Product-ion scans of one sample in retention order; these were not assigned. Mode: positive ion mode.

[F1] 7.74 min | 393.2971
m/z: 167.1550, 245.7682, 303.2159, 386.9422, 391.2542, 393.2987
Abund: 4.8, 3.3, 4.6, 1.5, 1.4, 100.0

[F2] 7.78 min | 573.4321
m/z: 109.1374, 135.1140, 298.2647, 300.8786, 311.2892, 369.8759, 371.1928, 462.8179, 480.7365, 488.7577, 540.0190, 558.7543, 570.4053, 570.4772, 571.1661, 571.4059, 571.4756, 573.4348
Abund: 2.3, 2.4, 1.8, 2.5, 3.4, 3.9, 2.1, 2.3, 2.0, 2.2, 2.6, 2.2, 14.6, 3.5, 2.6, 17.8, 2.7, 100.0

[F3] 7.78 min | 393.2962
m/z: 250.1168, 265.1678, 275.1667, 299.8781, 311.2899, 320.0927, 321.1991, 342.6559, 345.2412, 349.1812, 365.8554, 367.2000, 372.6949, 393.2980
Abund: 3.8, 4.3, 3.5, 4.9, 1.8, 3.9, 5.0, 1.8, 2.6, 2.4, 5.1, 4.7, 4.3, 100.0

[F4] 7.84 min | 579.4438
m/z: 89.0623, 101.0620, 151.1547, 195.1252, 207.1168, 309.2693, 311.2941, 312.2981, 313.2753, 331.7186, 385.3383, 411.3631, 417.2368, 429.3541, 473.3841, 482.2819, 564.8650, 579.4410
Abund: 3.9, 4.3, 3.6, 5.5, 2.9, 2.9, 100.0, 31.5, 4.2, 6.9, 3.2, 3.2, 3.3, 6.7, 3.7, 3.2, 3.0, 18.5

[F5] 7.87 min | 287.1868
m/z: 100.9927, 123.0381, 154.0579, 175.0292, 193.0350, 218.9407, 237.0731, 241.9164, 263.0818, 265.1295, 265.1726, 281.1153, 287.1828
Abund: 8.4, 5.5, 100.0, 11.9, 9.3, 7.3, 14.5, 6.7, 23.1, 7.0, 18.0, 6.1, 33.7

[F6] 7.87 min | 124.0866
m/z: 123.0530, 123.0936, 124.0373, 124.0867
Abund: 5.4, 11.4, 5.9, 100.0

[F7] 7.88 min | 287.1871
m/z: 141.0468, 154.0557, 218.9396, 218.9528, 237.0563, 241.0189, 241.2117, 263.0694, 287.1878
Abund: 14.7, 100.0, 14.9, 18.5, 19.8, 4.7, 6.0, 28.7, 90.9

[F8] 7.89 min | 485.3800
m/z: 89.0555, 129.1145, 151.0966, 175.1445, 178.8832, 204.0979, 207.0557, 234.9845, 261.1353, 406.3459, 421.8124, 423.1782, 425.4374, 440.8040, 465.3412, 482.3552, 483.3614
Abund: 40.1, 38.3, 7.2, 27.8, 21.3, 32.9, 27.1, 39.0, 26.0, 24.5, 23.1, 5.1, 33.6, 28.2, 28.2, 25.6, 100.0

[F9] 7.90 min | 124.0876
m/z: 83.0594, 124.0875
Abund: 6.2, 100.0

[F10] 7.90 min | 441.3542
m/z: 125.0968, 173.0785, 187.1451, 194.9445, 237.1070, 297.1230, 390.7889, 422.3476, 439.0869, 439.3212, 441.3534
Abund: 3.1, 3.8, 4.8, 1.4, 2.3, 2.7, 1.4, 1.8, 2.4, 10.3, 100.0

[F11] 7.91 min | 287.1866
m/z: 193.2131, 218.9386, 228.0571, 240.9178, 243.0276, 252.8827, 263.0847, 270.8918, 285.2838
Abund: 52.0, 57.4, 45.7, 100.0, 9.3, 41.9, 44.2, 79.1, 70.6

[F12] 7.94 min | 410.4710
m/z: 194.1098, 214.2506, 228.2754, 242.2798, 243.2902, 326.6990, 332.8631, 348.9831, 362.8242, 366.8638, 392.8516, 408.2252, 408.3078, 408.3644, 410.4726
Abund: 7.6, 2.7, 7.7, 8.6, 6.8, 9.4, 7.8, 7.3, 4.7, 5.6, 4.6, 8.1, 9.6, 5.7, 100.0

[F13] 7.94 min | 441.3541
m/z: 152.1515, 194.9070, 325.2078, 337.1941, 399.7934, 439.3345, 441.3544
Abund: 6.8, 10.5, 10.2, 8.9, 4.7, 21.0, 100.0

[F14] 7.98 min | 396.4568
m/z: 127.0648, 176.9950, 195.1184, 201.1989, 214.2558, 216.1503, 228.2632, 245.2216, 261.2278, 371.2141, 380.8008, 394.0010, 394.3361, 396.4562
Abund: 3.4, 1.4, 3.1, 3.2, 5.1, 2.3, 1.6, 0.9, 1.9, 1.9, 1.3, 1.1, 0.7, 100.0

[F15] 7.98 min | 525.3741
m/z: 111.1161, 240.9212, 269.2325, 274.8519, 282.2798, 297.2741, 304.8531, 383.1807, 392.8438, 437.8601, 438.3977, 463.8147, 490.4544, 519.0176, 523.4507, 523.6725, 525.3743
Abund: 2.5, 2.7, 2.5, 2.0, 2.1, 2.6, 4.3, 4.4, 2.0, 3.5, 3.2, 3.7, 1.6, 3.7, 1.4, 1.6, 100.0

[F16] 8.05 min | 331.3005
m/z: 113.0808, 145.1014, 197.0274, 207.1275, 229.1023, 240.2383, 257.1405, 257.2506, 268.2595, 306.8680, 308.9117, 311.8965, 313.2954, 315.0037, 315.0847, 321.2279, 328.2596, 329.1888
Abund: 66.4, 32.8, 59.1, 60.6, 36.5, 37.2, 50.4, 55.5, 31.4, 32.1, 49.6, 43.0, 100.0, 16.8, 35.0, 16.8, 79.5, 42.3

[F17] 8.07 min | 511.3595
m/z: 89.0576, 149.1287, 223.1504, 258.9640, 283.2732, 285.2700, 286.2763, 300.8126, 365.0712, 423.3418, 456.9159, 469.8367, 491.3742, 493.5086, 499.0170, 509.3380, 509.8341, 511.3637
Abund: 9.5, 8.9, 7.0, 7.9, 11.0, 7.9, 8.9, 4.2, 8.6, 6.2, 9.4, 6.9, 5.1, 4.9, 13.6, 20.7, 11.4, 100.0

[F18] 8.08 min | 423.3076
m/z: 178.8960, 227.0559, 240.9094, 262.9030, 308.9369, 338.8675, 342.8463, 345.8526, 361.1996, 376.8936, 377.2231, 386.8853, 397.2220, 405.9863, 407.3043, 421.2412
Abund: 21.5, 100.0, 20.4, 74.2, 40.8, 92.5, 47.3, 45.2, 81.7, 55.9, 91.4, 54.8, 66.6, 11.8, 70.9, 68.8

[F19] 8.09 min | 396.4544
m/z: 175.1463, 208.9774, 214.2564, 228.2839, 247.2423, 311.2418, 349.9284, 396.4550
Abund: 2.3, 0.7, 4.7, 2.9, 2.2, 3.0, 0.7, 100.0

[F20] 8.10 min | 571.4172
m/z: 117.0906, 177.1166, 199.1183, 216.1370, 287.1486, 289.8725, 311.3318, 321.2368, 322.8906, 374.7442, 390.3560, 411.9234, 460.8070, 470.7542, 539.4914, 569.3886, 569.4741, 571.4086
Abund: 14.6, 14.0, 17.0, 11.4, 12.7, 11.3, 12.1, 10.0, 17.3, 18.4, 10.8, 13.0, 25.7, 16.3, 10.6, 15.7, 100.0, 69.8

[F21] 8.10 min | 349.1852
m/z: 83.0221, 224.0883, 249.1275, 300.8478, 305.0491, 311.2881, 331.2204, 331.3090, 332.2987, 349.1809
Abund: 8.8, 6.3, 7.3, 4.3, 3.5, 7.8, 6.0, 7.9, 4.8, 100.0

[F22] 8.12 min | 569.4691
m/z: 89.0575, 177.1053, 189.0539, 195.1403, 232.0883, 282.2740, 283.2630, 285.1613, 310.2715, 311.3011, 315.1733, 322.8587, 342.2700, 397.8941, 510.3033, 526.9977, 553.1102, 569.4645
Abund: 16.0, 25.8, 24.6, 22.3, 20.2, 14.8, 21.7, 24.9, 19.6, 34.1, 20.8, 14.2, 14.8, 19.0, 14.2, 21.1, 16.6, 100.0

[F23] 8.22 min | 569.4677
m/z: 87.0474, 89.0608, 103.0370, 164.0686, 227.1463, 239.2325, 255.2234, 283.2655, 304.8551, 311.2950, 312.2967, 360.8575, 442.8198, 450.8257, 458.8252, 566.6370, 567.4074, 569.4661
Abund: 8.5, 9.3, 11.0, 7.3, 7.0, 9.7, 6.8, 9.3, 8.3, 10.3, 7.0, 7.7, 8.1, 7.6, 8.1, 7.9, 7.4, 100.0

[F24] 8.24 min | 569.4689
m/z: 158.1168, 175.1472, 193.1203, 221.1238, 277.0676, 285.2428, 315.0768, 322.8713, 355.3847, 407.3902, 423.4522, 427.2068, 535.4699, 538.4665, 551.4997, 567.3584, 567.6982, 569.4628
Abund: 6.9, 7.3, 8.9, 6.7, 7.5, 6.7, 10.7, 12.9, 7.9, 7.2, 8.6, 11.8, 10.4, 7.0, 14.8, 7.7, 14.4, 100.0

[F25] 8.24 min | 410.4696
m/z: 99.1204, 172.9844, 222.9049, 228.2706, 298.8996, 343.2792, 346.8218, 348.9836, 362.8190, 369.2161, 408.3512, 410.4708
Abund: 10.9, 3.8, 6.4, 6.8, 13.1, 11.2, 6.0, 4.9, 5.1, 12.0, 5.9, 100.0

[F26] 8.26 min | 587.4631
m/z: 147.1020, 189.1680, 202.1041, 233.0728, 265.2682, 290.2678, 327.2859, 341.3049, 351.7545, 368.9706, 377.2077, 448.8406, 520.7837, 552.3560, 568.8619, 585.3850, 585.4278, 587.4626
Abund: 11.2, 13.4, 7.6, 7.2, 7.6, 7.0, 7.3, 10.0, 6.7, 7.3, 7.3, 8.6, 9.4, 7.6, 7.7, 10.9, 18.2, 100.0

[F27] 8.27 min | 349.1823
m/z: 188.0558, 228.2010, 328.2443, 330.3267, 330.8133, 330.8559, 331.3028, 332.3011, 349.1821
Abund: 8.5, 7.2, 11.8, 4.9, 2.0, 1.6, 8.0, 4.7, 100.0

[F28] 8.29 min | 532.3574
m/z: 177.1157, 217.1052, 231.0647, 239.2455, 251.1217, 258.8954, 311.2618, 311.2927, 323.2842, 378.3444, 420.8339, 498.8699, 521.8688, 528.6359, 530.3447, 530.3798, 530.4985, 532.3591
Abund: 49.4, 22.6, 26.0, 19.6, 19.0, 19.0, 21.8, 48.3, 20.9, 29.3, 19.0, 20.9, 20.1, 24.0, 19.3, 34.6, 22.9, 100.0

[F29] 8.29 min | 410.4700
m/z: 214.2573, 232.1037, 359.8210, 362.8230, 364.8312, 369.0221, 395.2663, 410.4700
Abund: 3.0, 8.4, 1.8, 9.4, 3.2, 5.8, 4.6, 100.0

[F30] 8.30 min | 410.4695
m/z: 133.1066, 167.8889, 229.2741, 346.8847, 363.8110, 383.7901, 410.4690
Abund: 6.5, 6.3, 5.1, 3.6, 4.0, 4.4, 100.0

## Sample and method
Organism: Homo sapiens
Instrument: maXis
Extract: ethanol-water 1:1
Clinical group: healthy
Material: facial skin swab
Method: C18 reverse phase, ESI positive, maXis
Project: Shiseido skin samples
MassIVE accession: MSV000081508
